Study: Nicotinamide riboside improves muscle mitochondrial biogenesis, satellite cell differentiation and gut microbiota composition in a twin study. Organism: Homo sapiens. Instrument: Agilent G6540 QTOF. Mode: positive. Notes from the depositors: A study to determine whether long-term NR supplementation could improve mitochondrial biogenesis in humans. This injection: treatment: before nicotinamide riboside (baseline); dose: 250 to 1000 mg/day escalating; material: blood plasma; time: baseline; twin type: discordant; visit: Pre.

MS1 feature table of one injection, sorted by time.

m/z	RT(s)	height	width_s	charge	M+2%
468.390	487	1.1e3	45	-	-
218.978	487	1.0e3	8	-	-
145.076	487	6.7e2	11	-	-
199.136	487	5.2e2	5	-	-
227.167	487	4.7e2	5	-	-
527.437	488	6.6e2	5	-	-
225.132	488	5.9e2	6	-	-
227.173	488	5.4e2	10	-	-
64.016	488	2.0e3	4	-	-
413.267	488	5.8e2	12	-	-
489.861	488	4.7e2	4	-	-
604.788	488	4.3e2	3	-	-
259.937	488	4.0e2	4	-	-
448.835	489	2.0e3	4	-	-
344.875	489	1.9e3	4	-	-
385.903	489	1.7e3	4	-	-
84.959	489	1.6e3	6	-	-
578.794	489	8.9e2	3	-	-
552.793	489	7.0e2	6	-	-
516.820	489	7.0e2	6	-	-
391.863	489	5.9e2	2	-	-
208.133	489	5.6e2	6	-	-
296.971	489	4.5e2	5	-	-
557.847	489	4.3e2	3	-	-
239.150	489	4.1e2	9	-	-
453.890	489	3.9e2	4	-	-
542.817	489	3.9e2	4	-	-
123.056	489	3.8e2	6	-	-
359.902	489	1.5e3	6	-	-
474.834	489	1.2e3	4	-	-
307.914	489	7.8e2	13	-	-
427.891	489	5.4e2	12	-	-
136.931	489	4.4e2	5	-	-
438.801	489	4.1e2	4	-	-
620.776	489	4.1e2	6	-	-
584.752	489	3.8e2	4	-	-
422.837	490	5.0e2	6	-	-
140.917	490	4.8e2	3	-	-
282.905	491	1.5e3	13	-	-
386.864	491	7.9e2	11	-	-
152.947	491	6.1e2	24	-	-
266.885	491	6.0e2	7	-	-
323.932	491	1.4e3	9	-	-
193.973	491	7.8e2	23	-	-
527.427	491	4.3e2	7	-	-
188.918	491	3.9e2	10	-	-
364.337	492	5.4e2	6	-	-
350.893	493	4.5e2	20	-	-
177.957	494	7.6e2	27	-	-
204.889	494	4.5e2	5	-	-
364.958	494	4.3e2	10	-	-
708.503	495	5.9e2	17	1	-
168.124	495	5.4e2	12	-	-
923.013	496	9.7e2	89	-	-
136.930	496	4.3e2	4	-	-
178.122	496	4.1e2	7	-	-
235.001	496	1.9e3	17	-	-
279.157	497	6.5e2	10	-	-
143.118	497	9.4e2	4	-	-
193.142	499	7.6e2	16	-	-
212.143	499	6.4e2	21	-	-
372.350	499	4.4e2	4	-	-
378.322	499	3.8e2	10	-	-
261.961	499	4.0e2	6	-	-
225.131	500	6.2e2	6	-	-
142.096	500	7.2e2	7	-	-
157.133	500	6.3e2	4	-	-
168.016	500	4.2e2	20	-	-
275.932	500	4.0e2	5	-	-
239.082	500	4.0e2	6	-	-
237.232	501	6.6e2	20	-	-
512.413	501	4.8e2	4	-	-
239.148	501	4.0e2	15	-	-
211.003	502	5.0e2	17	-	-
707.489	502	3.9e2	16	-	-
151.035	502	4.5e2	7	-	-
226.159	503	5.6e2	23	-	-
122.054	503	1.3e3	7	-	-
336.321	503	7.2e2	21	-	-
123.055	503	4.9e2	15	-	-
378.981	504	1.1e3	4	-	-
123.085	504	8.9e2	9	-	-
512.416	504	6.7e2	32	-	-
476.958	504	6.2e2	2	-	-
325.202	504	5.2e2	17	-	-
503.961	505	7.2e2	3	-	-
322.286	505	4.7e2	19	-	-
413.269	505	3.9e2	2	-	-
199.131	506	6.9e2	16	-	-
358.369	506	4.6e2	9	-	-
316.321	506	4.1e2	16	-	-
112.039	507	5.2e2	6	-	-
565.566	507	4.7e2	23	-	-
243.289	508	5.3e2	4	-	-
210.163	508	4.1e2	4	-	-
537.535	510	8.5e2	24	-	-
212.145	510	5.9e2	14	-	-
103.050	510	3.9e2	4	-	-
135.045	510	3.8e2	4	-	-
181.132	510	3.8e2	9	-	-
288.288	510	1.2e3	8	-	-
428.337	510	4.9e2	20	-	-
210.158	510	4.4e2	4	-	-
114.091	510	3.9e2	4	-	-
229.198	511	6.6e2	6	-	-
322.285	511	4.9e2	5	-	-
483.408	512	4.9e2	65	-	-
104.071	513	9.3e2	4	-	-
271.916	513	4.7e2	5	-	-
139.049	513	4.8e2	3	-	-
428.338	513	4.7e2	10	-	-
114.066	513	3.8e2	6	-	-
203.064	514	5.9e2	9	-	-
614.486	514	4.9e2	12	-	-
165.112	514	4.8e2	35	-	-
382.380	514	1.0e3	43	-	-
243.288	514	4.6e2	8	-	-
323.931	514	4.4e2	13	-	-
239.148	515	4.8e2	4	-	-
556.444	516	6.5e2	17	-	-
199.128	516	6.4e2	8	-	-
364.340	516	6.0e2	7	-	-
308.298	516	5.6e2	4	-	-
181.134	516	3.9e2	7	-	-
111.056	517	5.9e2	23	-	-
340.349	517	5.0e2	7	-	-
222.113	518	1.1e3	12	-	-
336.320	518	5.5e2	4	-	-
312.326	518	4.0e2	13	-	-
350.326	518	8.3e2	24	-	-
123.085	518	7.9e2	19	-	-
308.293	519	4.5e2	17	-	-
129.101	520	5.4e2	6	-	-
571.461	520	5.3e2	9	-	-
346.009	521	4.5e2	23	-	-
584.472	521	4.6e2	34	-	-
195.186	522	8.1e2	5	-	-
214.252	522	4.4e2	11	-	-
172.956	522	4.0e2	13	-	-
437.343	523	5.8e2	6	-	-
600.468	523	4.8e2	60	-	-
212.144	523	4.7e2	9	-	-
124.039	523	4.5e2	34	-	-
104.071	524	9.4e2	9	-	-
199.132	524	7.7e2	8	-	-
282.906	525	4.1e2	19	-	-
275.935	525	4.4e2	4	-	-
157.170	525	4.3e2	12	-	-
227.173	526	7.8e2	7	-	-
136.931	526	4.6e2	6	-	-
255.944	527	6.1e2	10	-	-
226.177	527	5.0e2	4	-	-
223.114	527	4.1e2	7	-	-
226.159	527	5.3e2	9	-	-
139.049	527	4.4e2	5	-	-
424.361	528	6.7e2	18	-	-
177.957	528	5.5e2	9	-	-
413.266	529	4.7e2	19	-	-
266.222	529	6.9e2	3	-	-
384.403	529	6.7e2	26	-	-
168.123	530	6.8e2	10	-	-
658.509	530	4.1e2	12	-	-
225.132	531	5.6e2	29	-	-
145.985	531	5.4e2	9	-	-
244.191	532	8.6e2	4	-	-
165.111	532	5.5e2	6	-	-
111.056	532	5.4e2	19	-	-
316.322	532	5.2e2	21	-	-
103.050	532	4.4e2	24	-	-
139.123	533	1.1e3	6	-	-
123.055	533	6.2e2	9	-	-
237.232	533	6.1e2	9	-	-
540.446	533	5.9e2	9	-	-
152.946	533	4.9e2	13	-	-
369.381	533	4.0e2	4	-	-
157.169	533	4.0e2	6	-	-
284.294	535	6.7e2	22	-	-
279.157	535	3.9e2	6	-	-
310.311	536	9.0e2	47	-	-
162.125	536	4.3e2	10	-	-
203.064	537	4.6e2	9	-	-
177.957	538	8.1e2	9	-	-
208.167	538	4.6e2	8	-	-
279.162	539	5.9e2	5	-	-
322.283	540	4.8e2	17	-	-
364.340	540	4.4e2	10	-	-
429.402	540	4.0e2	6	-	-
308.293	540	5.4e2	6	-	-
380.337	540	5.3e2	26	-	-
210.159	540	4.4e2	6	-	-
384.400	541	8.2e2	6	-	-
325.202	541	4.5e2	13	-	-
556.439	541	6.2e2	13	-	-
273.253	541	4.7e2	10	-	-
172.956	541	4.3e2	15	-	-
193.143	542	6.9e2	4	-	-
225.131	542	6.6e2	7	-	-
439.381	542	5.1e2	4	-	-
211.003	542	4.4e2	26	-	-
199.135	543	7.2e2	6	-	-
